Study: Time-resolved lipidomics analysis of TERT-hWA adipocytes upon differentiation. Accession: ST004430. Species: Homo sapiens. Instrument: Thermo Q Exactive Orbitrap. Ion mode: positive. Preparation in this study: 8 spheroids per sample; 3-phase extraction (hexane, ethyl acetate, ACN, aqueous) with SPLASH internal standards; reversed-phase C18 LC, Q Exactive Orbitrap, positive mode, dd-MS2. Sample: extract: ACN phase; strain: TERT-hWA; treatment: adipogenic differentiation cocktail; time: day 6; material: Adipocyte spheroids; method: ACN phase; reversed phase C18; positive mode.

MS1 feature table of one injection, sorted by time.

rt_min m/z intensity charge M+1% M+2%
17.82 536.8032 4.4e4 - - -
17.82 381.3412 4.3e4 - - -
17.87 330.1702 5.1e4 - - -
17.87 470.8126 4.5e4 - - -
17.87 342.3005 3.8e4 - - -
17.91 1130.3172 1.1e5 - - -
17.91 279.1209 4.6e4 - - -
17.91 1042.8030 3.8e4 - - -
17.95 1128.3172 1.1e5 - - -
17.95 489.8765 4.8e4 - - -
17.95 267.2319 4.7e4 - - -
18.04 332.9159 5.9e4 - - -
18.04 330.2640 4.9e4 - - -
18.04 495.8344 4.4e4 - - -
18.04 285.1691 4.3e4 - - -
18.04 601.4722 4.0e4 - - -
18.04 544.8926 3.9e4 - - -
18.04 289.1777 3.8e4 - - -
18.04 377.2689 3.6e4 - - -
18.09 286.2744 5.0e4 - - -
18.09 311.2206 4.6e4 - - -
18.09 344.1857 3.8e4 - - -
18.13 357.2038 4.6e4 - - -
18.13 348.2023 3.7e4 - - -
18.18 604.7906 5.1e4 - - -
18.18 479.3941 4.6e4 - - -
18.22 845.8005 4.9e4 - - -
18.22 273.1390 4.8e4 - - -
18.26 351.1781 4.2e4 - - -
18.31 309.2837 4.6e4 - - -
18.31 439.8722 4.4e4 - - -
18.35 310.2006 4.9e4 - - -
18.35 761.8240 4.6e4 - - -
18.35 432.9191 4.0e4 - - -
18.40 964.7857 8.2e4 - - -
18.40 697.8502 5.3e4 - - -
18.40 400.9033 5.2e4 - - -
18.40 368.4254 5.0e4 - - -
18.40 504.8608 4.8e4 - - -
18.40 298.2458 4.2e4 - - -
18.40 555.1773 4.0e4 - - -
18.44 399.1784 6.9e4 - - -
18.44 514.8762 6.3e4 - - -
18.44 563.3706 3.7e4 - - -
18.44 334.2952 3.6e4 - - -
18.49 352.2336 5.5e4 - - -
18.49 954.7560 4.5e4 - - -
18.49 693.8370 4.3e4 - - -
18.53 448.3506 4.0e4 - - -
18.53 703.8672 3.8e4 - - -
18.53 575.8481 3.8e4 - - -
18.57 348.2021 4.6e4 - - -
18.57 672.5264 4.4e4 - - -
18.57 319.2844 4.0e4 - - -
18.57 291.1568 3.8e4 - - -
18.57 688.5213 3.7e4 - - -
18.57 378.3215 3.6e4 - - -
18.66 378.9007 8.9e4 - - -
18.66 628.1939 3.9e4 - - -
18.71 322.2228 4.8e4 - - -
18.71 301.1629 4.2e4 - - -
18.71 336.2383 3.8e4 - - -
18.75 429.3193 4.8e4 - - -
18.75 385.2926 3.9e4 - - -
18.80 283.1754 4.3e4 - - -
18.80 563.8223 3.8e4 - - -
18.84 468.8906 5.1e4 - - -
18.84 432.9191 4.8e4 - - -
18.84 304.2123 4.7e4 - - -
18.84 582.8631 3.6e4 - - -
18.88 393.2880 6.0e4 - - -
18.88 399.2002 5.0e4 - - -
18.88 326.2543 4.4e4 - - -
18.88 613.1836 4.4e4 - - -
18.88 344.1858 4.3e4 - - -
18.88 855.8295 4.0e4 - - -
18.93 271.2271 4.9e4 - - -
18.93 353.1939 3.7e4 - - -
18.97 279.1803 4.8e4 - - -
18.97 625.8499 4.5e4 - - -
18.97 344.0350 4.3e4 - - -
19.02 315.1497 5.1e4 - - -
19.02 631.8095 3.6e4 - - -
19.06 906.8267 1.1e5 - - -
19.06 268.1546 6.2e4 - - -
19.06 409.2721 5.7e4 - - -
19.06 470.8126 5.0e4 - - -
19.06 544.8920 4.6e4 - - -
19.06 330.2640 4.6e4 - - -
19.06 291.1570 3.7e4 - - -
19.10 431.9178 1.1e5 - - -
19.10 257.0998 5.6e4 - - -
19.10 381.3412 4.7e4 - - -
19.10 322.2955 4.4e4 - - -
19.10 289.1775 4.0e4 - - -
19.15 291.1934 4.1e4 - - -
19.15 305.1720 4.0e4 - - -
19.19 273.1390 5.2e4 - - -
19.19 888.7671 4.3e4 - - -
19.19 703.8675 4.3e4 - - -
19.19 285.1692 4.3e4 - - -
19.19 464.2937 4.2e4 - - -
19.19 337.1624 4.2e4 - - -
19.24 439.8722 4.8e4 - - -
19.24 421.8889 4.7e4 - - -
19.24 267.2320 4.1e4 - - -
19.24 659.5137 3.9e4 - - -
19.28 489.8767 4.7e4 - - -
19.28 288.2254 4.1e4 - - -
19.28 339.1784 3.8e4 - - -
19.33 446.8883 8.5e4 - - -
19.37 352.1030 6.1e4 - - -
19.37 346.0320 4.4e4 - - -
19.41 828.8105 1.5e5 - - -
19.41 563.8220 4.4e4 - - -
19.46 321.2055 4.6e4 - - -
19.46 286.2743 4.3e4 - - -
19.50 470.8124 4.5e4 - - -
19.50 338.2320 4.4e4 - - -
19.50 301.1631 4.3e4 - - -
19.50 290.8668 3.9e4 - - -
19.59 855.8291 4.5e4 - - -
19.64 693.8364 4.3e4 - - -
19.64 352.2335 4.1e4 - - -
19.64 318.2276 3.8e4 - - -
19.68 898.7895 1.3e5 1 56 -
19.68 903.7413 1.0e5 1 66 -
19.68 700.6283 9.6e4 - - -
19.68 353.1939 4.6e4 - - -
19.72 846.7557 5.4e4 - - -
19.72 851.7101 5.2e4 - - -
19.72 252.2172 4.6e4 - - -
19.77 762.8206 8.4e4 - - -
19.77 536.8033 5.2e4 - - -
19.77 448.3507 4.8e4 - - -
19.77 279.1802 4.5e4 - - -
19.77 276.1446 3.9e4 - - -
19.81 838.8392 1.6e5 - - -
19.81 877.7261 1.2e5 1 69 -
19.81 872.7711 1.2e5 1 50 -
19.81 626.8452 1.2e5 - - -
19.81 350.2176 4.2e4 - - -
19.81 344.0350 3.9e4 - - -
19.81 538.1453 3.8e4 - - -
19.86 329.2302 5.4e4 - - -
19.86 327.3819 4.8e4 - - -
19.86 283.9731 3.9e4 - - -
19.86 346.0319 3.8e4 - - -
19.90 544.8921 5.2e4 - - -
19.95 750.5592 4.9e4 - - -
19.95 289.1776 4.8e4 - - -
19.95 463.1315 3.9e4 - - -
19.99 556.9442 4.5e4 - - -
19.99 613.1840 4.2e4 - - -
20.03 369.2976 5.0e4 - - -
20.03 300.1137 5.0e4 - - -
20.03 954.7565 4.6e4 - - -
20.03 379.2526 4.1e4 - - -
20.08 264.9286 8.8e4 - - -
20.08 295.9426 5.6e4 - - -
20.08 319.2845 4.9e4 - - -
20.08 628.1939 4.7e4 - - -
20.08 457.3503 4.4e4 - - -
20.12 803.5440 5.0e4 - - -
20.12 334.2227 4.9e4 - - -
20.12 281.2108 4.1e4 - - -
20.17 830.8084 6.1e4 - - -
20.17 357.2040 5.1e4 - - -
20.17 431.2374 4.7e4 - - -
20.17 582.5941 4.5e4 - - -
20.17 610.6259 4.4e4 - - -
20.17 563.3705 4.4e4 - - -
20.17 380.2285 4.2e4 - - -
20.17 318.1185 3.6e4 - - -
20.21 489.8765 5.2e4 - - -
20.21 438.3489 5.1e4 - - -
20.26 310.2005 5.0e4 - - -
20.26 555.1772 4.8e4 - - -
20.26 305.1723 4.7e4 - - -
20.30 304.2123 5.1e4 - - -
20.30 448.3506 4.6e4 - - -
20.30 672.5260 4.0e4 - - -
20.34 381.3411 4.8e4 - - -
20.34 464.2934 4.2e4 - - -
20.39 896.7983 1.0e5 - - -
20.39 307.1520 4.8e4 - - -
20.39 273.1390 4.6e4 - - -
20.43 385.2928 4.5e4 - - -
20.43 279.1802 4.0e4 - - -
20.48 328.2484 5.0e4 - - -
20.48 845.7998 4.9e4 - - -
20.48 954.7562 4.6e4 - - -
20.48 750.5599 3.9e4 - - -
20.52 274.1713 6.0e4 - - -
20.52 400.2976 4.7e4 - - -
20.52 350.2177 4.0e4 - - -
20.57 291.1568 3.9e4 - - -
20.61 853.7264 1.2e5 1 55 -
20.61 848.7701 1.2e5 1 67 -
20.61 283.9732 4.6e4 - - -
20.65 567.8926 8.2e4 - - -
20.65 402.3581 6.0e4 - - -
20.65 271.2270 5.3e4 - - -
20.65 601.4721 4.6e4 - - -
20.65 693.8368 4.6e4 - - -
20.70 329.2303 5.2e4 - - -
20.70 439.8724 4.7e4 - - -
20.74 694.8329 8.8e4 - - -
20.74 895.7163 8.7e4 - - -
20.74 295.1899 4.7e4 - - -
20.74 468.8902 4.4e4 - - -
20.74 590.3973 4.0e4 - - -
20.79 316.2121 5.6e4 - - -
20.79 283.1753 5.0e4 - - -
20.79 320.2434 5.0e4 - - -
20.79 305.1723 4.7e4 - - -
20.83 735.5404 1.1e5 1 73 -
20.83 499.9053 8.7e4 - - -
20.83 730.5849 6.6e4 - - -
20.88 363.9301 1.1e5 - - -
20.88 684.8039 8.4e4 - - -
20.88 635.8799 5.8e4 - - -
20.88 279.1803 5.1e4 - - -
20.88 380.2284 4.3e4 - - -
20.88 306.2640 4.1e4 - - -
20.92 538.1641 5.9e4 - - -
20.92 349.2369 4.2e4 - - -
20.96 796.7399 6.5e4 - - -
20.96 582.8634 4.4e4 - - -
20.96 834.2400 4.1e4 - - -
20.96 606.7883 3.9e4 - - -
21.01 974.8148 7.5e4 - - -
21.01 801.6948 6.2e4 - - -
21.01 327.3818 5.1e4 - - -
21.01 400.9031 4.8e4 - - -
21.05 833.2421 4.5e4 - - -
21.05 276.1446 4.3e4 - - -
21.10 353.1937 4.3e4 - - -
21.14 377.3267 6.2e4 - - -
21.14 379.2529 5.4e4 - - -
21.14 301.1634 5.1e4 - - -
21.14 613.1833 4.3e4 - - -
21.19 886.7687 6.6e4 - - -
21.19 253.1049 4.6e4 - - -
21.19 672.5266 4.4e4 - - -
21.19 369.2976 4.1e4 - - -
21.23 427.2461 5.9e4 - - -
21.23 701.4087 5.1e4 - - -
21.23 420.2599 4.9e4 - - -
21.23 252.2172 4.7e4 - - -
21.23 286.2743 4.2e4 - - -
21.23 659.5132 3.9e4 - - -
21.27 548.8290 1.2e5 - - -
21.27 556.9439 4.5e4 - - -
21.32 321.2403 5.0e4 - - -
21.32 291.1937 4.4e4 - - -
21.32 563.3704 4.1e4 - - -
21.32 295.1897 3.8e4 - - -
21.36 803.5435 4.9e4 - - -
21.36 328.2483 4.9e4 - - -
21.41 560.4233 4.3e4 - - -
21.41 377.2686 4.3e4 - - -
21.41 436.8708 4.3e4 - - -
21.45 750.7944 9.9e4 - - -
21.45 273.1389 5.9e4 - - -
21.45 441.2105 4.8e4 - - -
21.49 651.8673 1.2e5 - - -
21.49 923.7469 7.5e4 - - -
21.49 429.3192 6.3e4 - - -
21.49 538.8002 4.9e4 - - -
21.49 464.2935 4.4e4 - - -
21.49 341.2668 4.2e4 - - -
21.58 810.7528 6.5e4 - - -
21.58 665.4610 5.0e4 - - -
21.58 304.2122 4.9e4 - - -
21.63 326.2541 5.3e4 - - -
21.63 855.8288 5.0e4 - - -
21.63 283.1753 4.7e4 - - -
21.63 353.1938 4.7e4 - - -
21.63 562.5204 4.4e4 - - -
21.63 357.2036 4.2e4 - - -
21.67 897.7319 6.2e4 - - -
21.67 556.9440 5.8e4 - - -
21.67 341.0936 4.6e4 - - -
21.67 432.9188 4.1e4 - - -
21.72 845.7998 5.2e4 - - -
21.72 308.9404 4.4e4 - - -
21.72 555.1769 4.3e4 - - -
21.72 604.7905 4.1e4 - - -
21.76 682.8069 1.2e5 - - -
21.76 379.2529 4.8e4 - - -
21.76 391.2581 4.0e4 - - -
21.80 820.7785 5.7e4 - - -
21.80 557.8637 4.0e4 - - -
21.85 850.7864 1.4e5 1 52 -
21.85 267.2686 4.5e4 - - -
21.89 855.7418 1.3e5 1 57 -
21.89 329.2302 5.3e4 - - -
21.89 322.2954 4.8e4 - - -
21.89 374.3268 4.5e4 - - -
21.89 291.1938 4.4e4 - - -
21.89 431.2375 4.1e4 - - -
21.94 279.1802 4.1e4 - - -
21.94 295.1900 4.0e4 - - -
21.98 409.2720 5.0e4 - - -
21.98 400.2976 4.5e4 - - -
22.03 400.9030 4.3e4 - - -
22.03 336.2382 4.2e4 - - -
22.07 824.7687 6.6e4 - - -
22.07 752.7912 6.5e4 - - -
22.07 283.9732 4.3e4 - - -
22.07 322.2227 4.2e4 - - -
22.11 468.8155 5.5e4 - - -
22.11 381.3411 4.6e4 - - -
22.11 672.7786 4.0e4 - - -
22.11 560.4236 3.7e4 - - -
22.16 829.7259 6.2e4 - - -
22.16 352.2338 6.0e4 - - -
22.16 258.2068 5.2e4 - - -
22.16 421.8889 5.1e4 - - -
22.16 330.2640 4.8e4 - - -
22.16 319.2844 4.8e4 - - -
22.16 327.3818 4.6e4 - - -
22.16 252.2172 4.1e4 - - -
22.16 594.6024 4.0e4 - - -
22.20 954.7565 5.9e4 - - -
22.25 389.3464 5.9e4 - - -
22.25 368.2922 5.5e4 - - -
22.25 407.2796 4.3e4 - - -
22.29 787.8419 6.8e4 - - -
22.29 470.8124 6.5e4 - - -
22.29 392.2285 5.7e4 - - -
22.29 286.2744 4.9e4 - - -
22.29 845.7993 4.4e4 - - -
22.34 332.9158 5.0e4 - - -
22.34 631.8094 4.5e4 - - -
22.34 538.1458 4.4e4 - - -
22.34 638.6568 4.2e4 - - -
22.38 614.8194 1.6e5 - - -
22.38 1032.7736 5.5e4 - - -
22.38 252.0507 4.3e4 - - -
22.42 283.1756 5.4e4 - - -
22.42 601.4721 4.9e4 - - -
22.42 276.1446 4.5e4 - - -
22.42 688.5215 4.0e4 - - -
22.47 263.0818 4.9e4 - - -
22.47 628.1938 4.4e4 - - -
22.56 274.1885 5.8e4 - - -
22.56 441.2106 5.3e4 - - -
22.56 339.1780 5.1e4 - - -
22.56 555.1771 5.0e4 - - -
22.56 307.3041 4.5e4 - - -
22.60 818.7817 7.7e4 - - -
22.60 267.2319 5.4e4 - - -
22.60 665.4613 4.6e4 - - -
22.60 375.2141 4.5e4 - - -
22.65 641.8384 9.4e4 - - -
22.65 310.9132 6.3e4 - - -
22.65 295.1897 5.0e4 - - -
22.65 421.8889 4.7e4 - - -
22.69 300.2537 5.3e4 - - -
22.69 420.2600 5.3e4 - - -
22.69 612.8796 5.2e4 - - -
22.73 495.8344 5.3e4 - - -
22.73 328.2484 5.2e4 - - -
22.73 456.2302 5.2e4 - - -
22.73 291.1567 5.0e4 - - -
22.73 635.8801 4.6e4 - - -
22.78 261.1312 6.3e4 - - -
22.78 346.0320 6.2e4 - - -
22.78 279.1937 5.0e4 - - -
22.78 910.7930 4.8e4 - - -
22.78 407.2792 4.6e4 - - -
22.82 258.2067 5.5e4 - - -
22.82 316.2120 5.1e4 - - -
22.82 304.2121 4.5e4 - - -
22.87 253.1049 5.7e4 - - -
22.87 367.2097 4.2e4 - - -
22.91 904.8337 8.0e4 - - -
22.91 305.2454 7.8e4 - - -
22.91 909.7897 7.4e4 - - -
22.91 371.8851 4.5e4 - - -
22.91 368.8830 4.3e4 - - -
22.95 560.4234 4.8e4 - - -
22.95 268.1991 4.8e4 - - -
22.95 688.5211 4.6e4 - - -
22.95 431.2387 4.5e4 - - -
23.00 355.1733 4.7e4 - - -
23.00 615.5804 4.2e4 - - -
23.04 672.5260 4.5e4 - - -
23.09 327.3818 5.9e4 - - -
23.13 480.8413 1.3e5 - - -
23.18 719.8548 8.3e4 - - -
23.18 301.1633 5.4e4 - - -
23.18 377.2689 4.6e4 - - -
23.22 268.2121 1.1e5 - - -
23.22 344.0350 6.0e4 - - -
23.26 300.1137 5.2e4 - - -
23.26 392.2286 5.2e4 - - -
23.26 305.1720 5.0e4 - - -
